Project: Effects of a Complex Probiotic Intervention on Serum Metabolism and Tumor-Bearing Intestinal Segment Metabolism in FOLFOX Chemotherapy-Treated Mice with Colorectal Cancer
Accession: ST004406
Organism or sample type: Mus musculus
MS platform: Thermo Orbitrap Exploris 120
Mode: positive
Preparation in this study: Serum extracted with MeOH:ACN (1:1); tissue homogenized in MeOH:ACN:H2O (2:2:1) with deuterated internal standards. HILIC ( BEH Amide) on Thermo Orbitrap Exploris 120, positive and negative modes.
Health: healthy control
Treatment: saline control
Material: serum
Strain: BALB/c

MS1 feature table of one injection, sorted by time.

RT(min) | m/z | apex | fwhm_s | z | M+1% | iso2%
2.91 | 457.532 | 1.0e6 | 5 | 1 | 35 | -
2.91 | 520.040 | 7.8e5 | 4 | 1 | 43 | -
2.91 | 664.030 | 6.3e5 | 5 | - | - | -
2.91 | 276.155 | 6.1e5 | 3 | - | - | -
2.91 | 789.046 | 5.9e5 | 5 | 1 | 33 | 36
2.91 | 160.097 | 5.1e5 | 5 | - | - | -
2.91 | 298.138 | 4.6e5 | 2 | - | - | -
2.91 | 914.060 | 4.3e5 | 4 | - | - | -
2.91 | 352.129 | 3.6e5 | 4 | - | - | -
2.91 | 526.315 | 3.3e5 | 3 | - | - | -
2.91 | 531.028 | 3.1e5 | 4 | - | - | -
2.91 | 575.558 | 3.1e5 | 4 | - | - | -
2.91 | 333.515 | 2.8e5 | 3 | - | - | -
2.91 | 404.511 | 2.6e5 | 2 | - | - | -
2.91 | 458.033 | 2.6e5 | 4 | - | - | -
2.91 | 168.044 | 2.5e5 | 3 | - | - | -
2.91 | 152.071 | 2.5e5 | 5 | - | - | -
2.91 | 404.011 | 2.1e5 | 4 | - | - | -
2.91 | 168.066 | 2.1e5 | 4 | - | - | -
2.91 | 354.145 | 2.0e5 | 3 | - | - | -
2.91 | 657.044 | 2.0e5 | 4 | - | - | -
2.91 | 916.057 | 1.9e5 | 3 | - | - | -
2.91 | 145.050 | 1.7e5 | 9 | - | - | -
2.91 | 178.071 | 1.5e5 | 9 | - | - | -
2.91 | 726.537 | 1.4e5 | 4 | - | - | -
2.92 | 262.552 | 3.2e6 | 3 | - | - | -
2.92 | 200.044 | 2.9e6 | 3 | - | - | -
2.92 | 270.010 | 2.9e6 | 3 | - | - | -
2.92 | 328.055 | 2.3e6 | 3 | - | - | -
2.92 | 524.096 | 2.3e6 | 3 | 1 | 17 | -
2.92 | 398.021 | 2.1e6 | 3 | 1 | 22 | 25
2.92 | 290.076 | 2.0e6 | 3 | - | - | -
2.92 | 453.070 | 1.3e6 | 3 | 1 | 40 | -
2.92 | 106.086 | 1.2e6 | 3 | - | - | -
2.92 | 172.520 | 1.1e6 | 3 | - | - | -
2.92 | 579.082 | 9.9e5 | 2 | 2 | 40 | -
2.92 | 198.097 | 8.1e5 | 6 | - | - | -
2.92 | 288.983 | 7.2e5 | 3 | - | - | -
2.92 | 244.108 | 6.7e5 | 8 | - | - | -
2.92 | 204.995 | 6.4e5 | 7 | - | - | -
2.92 | 271.008 | 4.4e5 | 3 | - | - | -
2.92 | 276.101 | 4.3e5 | 3 | - | - | -
2.92 | 330.010 | 3.6e5 | 3 | - | - | -
2.92 | 571.093 | 3.6e5 | 2 | - | - | -
2.92 | 330.052 | 3.5e5 | 3 | - | - | -
2.92 | 270.512 | 3.2e5 | 2 | - | - | -
2.92 | 99.092 | 3.0e5 | 18 | - | - | -
2.92 | 203.065 | 2.7e5 | 3 | - | - | -
2.92 | 406.011 | 2.7e5 | 2 | - | - | -
2.92 | 273.006 | 2.5e5 | 5 | - | - | -
2.92 | 409.112 | 2.3e5 | 3 | - | - | -
2.92 | 306.994 | 2.1e5 | 3 | - | - | -
2.92 | 223.006 | 1.8e5 | 5 | - | - | -
2.92 | 246.022 | 1.6e5 | 7 | - | - | -
2.92 | 364.054 | 1.4e5 | 4 | - | - | -
2.92 | 314.033 | 1.4e5 | 5 | - | - | -
2.92 | 189.018 | 1.2e5 | 6 | - | - | -
2.92 | 594.129 | 1.0e5 | 4 | - | - | -
2.92 | 571.167 | 9.0e4 | 3 | - | - | -
2.92 | 309.043 | 8.8e4 | 3 | - | - | -
2.93 | 137.071 | 3.1e6 | 6 | 1 | 8 | -
2.93 | 462.077 | 1.8e6 | 3 | - | - | -
2.93 | 282.013 | 1.6e6 | 3 | - | - | -
2.93 | 72.081 | 9.5e5 | 3 | - | - | -
2.93 | 435.058 | 7.9e5 | 3 | - | - | -
2.93 | 266.036 | 5.5e5 | 3 | - | - | -
2.93 | 393.107 | 2.8e5 | 5 | - | - | -
2.93 | 323.040 | 2.6e5 | 3 | - | - | -
2.93 | 579.152 | 2.2e5 | 4 | - | - | -
2.93 | 595.126 | 2.2e5 | 8 | - | - | -
2.93 | 399.080 | 2.1e5 | 3 | - | - | -
2.93 | 169.986 | 1.9e5 | 3 | - | - | -
2.93 | 202.108 | 1.4e5 | 3 | - | - | -
2.93 | 185.960 | 1.2e5 | 4 | - | - | -
2.93 | 184.045 | 9.9e4 | 5 | - | - | -
2.93 | 130.159 | 8.5e4 | 6 | - | - | -
2.94 | 408.079 | 1.0e6 | 14 | - | - | -
2.94 | 74.024 | 6.3e5 | 3 | - | - | -
2.94 | 243.095 | 4.3e5 | 2 | - | - | -
2.94 | 263.074 | 3.5e5 | 11 | - | - | -
2.94 | 302.085 | 1.7e5 | 12 | - | - | -
2.94 | 184.003 | 1.4e5 | 4 | - | - | -
2.94 | 188.103 | 1.4e5 | 3 | - | - | -
2.94 | 323.000 | 1.2e5 | 5 | - | - | -
2.94 | 219.018 | 1.1e5 | 4 | - | - | -
2.94 | 266.173 | 9.3e4 | 3 | - | - | -
2.94 | 360.127 | 9.0e4 | 3 | - | - | -
2.94 | 279.048 | 7.7e4 | 3 | - | - | -
2.94 | 518.322 | 7.5e4 | 3 | - | - | -
2.94 | 87.055 | 7.1e4 | 4 | - | - | -
2.94 | 191.139 | 7.0e4 | 3 | - | - | -
2.96 | 241.093 | 4.9e5 | 5 | - | - | -
2.96 | 153.088 | 3.2e5 | 9 | - | - | -
2.96 | 429.058 | 2.9e5 | 3 | - | - | -
2.96 | 430.162 | 2.8e5 | 14 | - | - | -
2.96 | 349.073 | 2.6e5 | 3 | - | - | -
2.96 | 453.285 | 2.5e5 | 3 | - | - | -
2.96 | 413.084 | 2.4e5 | 3 | - | - | -
2.96 | 232.118 | 2.1e5 | 11 | - | - | -
2.96 | 230.063 | 1.2e5 | 3 | - | - | -
2.96 | 92.016 | 1.0e5 | 10 | - | - | -
2.96 | 139.061 | 9.4e4 | 7 | - | - | -
2.96 | 292.127 | 8.9e4 | 3 | - | - | -
2.96 | 216.134 | 8.9e4 | 3 | - | - | -
2.96 | 116.082 | 8.7e4 | 4 | - | - | -
2.96 | 457.162 | 8.7e4 | 3 | - | - | -
2.96 | 289.071 | 8.5e4 | 3 | - | - | -
2.96 | 138.102 | 7.8e4 | 3 | - | - | -
2.96 | 170.080 | 7.2e4 | 3 | - | - | -
2.96 | 526.432 | 7.2e4 | 4 | - | - | -
2.96 | 303.087 | 7.2e4 | 3 | - | - | -
2.97 | 127.098 | 1.3e6 | 18 | 1 | 6 | -
2.97 | 130.097 | 9.7e5 | 19 | 1 | 5 | -
2.97 | 169.058 | 5.3e5 | 3 | - | - | -
2.97 | 262.165 | 4.5e5 | 4 | - | - | -
2.97 | 146.081 | 3.3e5 | 3 | - | - | -
2.97 | 379.064 | 3.1e5 | 5 | - | - | -
2.97 | 269.111 | 2.8e5 | 3 | - | - | -
2.97 | 365.047 | 2.5e5 | 3 | - | - | -
2.97 | 145.134 | 2.4e5 | 3 | - | - | -
2.97 | 184.090 | 2.2e5 | 4 | 1 | 21 | -
2.97 | 200.077 | 2.2e5 | 3 | - | - | -
2.97 | 189.160 | 2.0e5 | 12 | - | - | -
2.97 | 234.027 | 1.7e5 | 3 | - | - | -
2.97 | 318.059 | 1.5e5 | 3 | - | - | -
2.97 | 453.176 | 1.3e5 | 3 | - | - | -
2.97 | 116.986 | 1.2e5 | 5 | - | - | -
2.97 | 183.085 | 1.2e5 | 4 | - | - | -
2.97 | 73.078 | 1.1e5 | 3 | - | - | -
2.97 | 145.108 | 1.0e5 | 8 | - | - | -
2.97 | 225.207 | 9.7e4 | 18 | - | - | -
2.97 | 363.146 | 9.2e4 | 4 | - | - | -
2.97 | 171.113 | 8.2e4 | 3 | - | - | -
2.97 | 157.975 | 6.5e4 | 3 | - | - | -
2.97 | 482.405 | 6.5e4 | 3 | - | - | -
2.97 | 391.285 | 6.1e4 | 3 | - | - | -
2.97 | 121.051 | 6.1e4 | 3 | - | - | -
2.97 | 75.055 | 5.9e4 | 4 | - | - | -
2.98 | 188.128 | 1.2e6 | 3 | - | - | -
2.98 | 162.112 | 1.2e6 | 3 | - | - | -
2.98 | 216.054 | 3.4e5 | 3 | - | - | -
2.98 | 402.285 | 2.7e5 | 3 | - | - | -
2.98 | 112.087 | 2.3e5 | 19 | - | - | -
2.98 | 196.023 | 2.3e5 | 4 | - | - | -
2.98 | 497.320 | 2.1e5 | 3 | - | - | -
2.98 | 356.147 | 1.9e5 | 4 | - | - | -
2.98 | 232.154 | 1.9e5 | 3 | - | - | -
2.98 | 223.031 | 1.7e5 | 3 | - | - | -
2.98 | 142.086 | 1.5e5 | 16 | - | - | -
2.98 | 309.138 | 1.3e5 | 3 | - | - | -
2.98 | 172.097 | 1.2e5 | 3 | - | - | -
2.98 | 180.978 | 1.0e5 | 3 | - | - | -
2.98 | 473.136 | 1.0e5 | 3 | - | - | -
2.98 | 228.196 | 1.0e5 | 3 | - | - | -
2.98 | 141.005 | 9.4e4 | 4 | - | - | -
2.98 | 331.062 | 9.3e4 | 3 | - | - | -
2.98 | 203.150 | 8.6e4 | 4 | - | - | -
2.98 | 239.114 | 8.1e4 | 4 | - | - | -
2.98 | 80.050 | 8.1e4 | 3 | - | - | -
2.98 | 308.101 | 7.8e4 | 3 | - | - | -
2.98 | 279.093 | 7.1e4 | 4 | - | - | -
2.98 | 174.128 | 6.0e4 | 4 | - | - | -
2.98 | 290.269 | 6.0e4 | 4 | - | - | -
2.98 | 155.118 | 5.9e4 | 3 | - | - | -
2.98 | 408.180 | 5.8e4 | 3 | - | - | -
2.99 | 293.063 | 1.5e6 | 3 | - | - | -
2.99 | 144.102 | 1.1e6 | 3 | - | - | -
2.99 | 375.099 | 7.7e5 | 3 | 1 | 19 | -
2.99 | 446.136 | 3.9e5 | 3 | - | - | -
2.99 | 402.098 | 3.3e5 | 3 | - | - | -
2.99 | 180.102 | 2.9e5 | 3 | - | - | -
2.99 | 199.059 | 2.3e5 | 3 | - | - | -
2.99 | 380.256 | 2.2e5 | 19 | - | - | -
2.99 | 304.061 | 1.8e5 | 3 | - | - | -
2.99 | 200.068 | 1.7e5 | 3 | - | - | -
2.99 | 197.140 | 1.1e5 | 5 | - | - | -
2.99 | 492.204 | 1.1e5 | 3 | - | - | -
2.99 | 166.051 | 8.0e4 | 4 | - | - | -
2.99 | 179.118 | 6.7e4 | 4 | - | - | -
2.99 | 139.123 | 6.3e4 | 3 | - | - | -
2.99 | 170.129 | 5.8e4 | 4 | - | - | -
3.00 | 241.155 | 1.4e6 | 3 | - | - | -
3.00 | 318.191 | 1.2e6 | 2 | - | - | -
3.00 | 182.081 | 9.6e5 | 3 | - | - | -
3.00 | 281.090 | 1.3e5 | 3 | - | - | -
3.00 | 121.105 | 1.3e5 | 3 | - | - | -
3.00 | 382.272 | 1.2e5 | 3 | - | - | -
3.00 | 205.086 | 9.7e4 | 3 | - | - | -
3.01 | 267.111 | 1.7e6 | 3 | - | - | -
3.01 | 85.028 | 4.2e5 | 3 | - | - | -
3.01 | 350.896 | 3.2e5 | 7 | - | - | -
3.01 | 196.952 | 2.9e5 | 9 | - | - | -
3.03 | 397.114 | 2.8e6 | 3 | 1 | 15 | 14
3.03 | 294.929 | 1.2e6 | 7 | - | - | -
3.03 | 495.092 | 1.1e6 | 3 | - | - | -
3.03 | 279.110 | 1.1e6 | 3 | - | - | -
3.03 | 291.975 | 8.3e5 | 5 | - | - | -
3.03 | 593.069 | 7.6e5 | 3 | - | - | -
3.03 | 376.929 | 5.7e5 | 5 | - | - | -
3.03 | 278.952 | 5.1e5 | 7 | 1 | 16 | 30
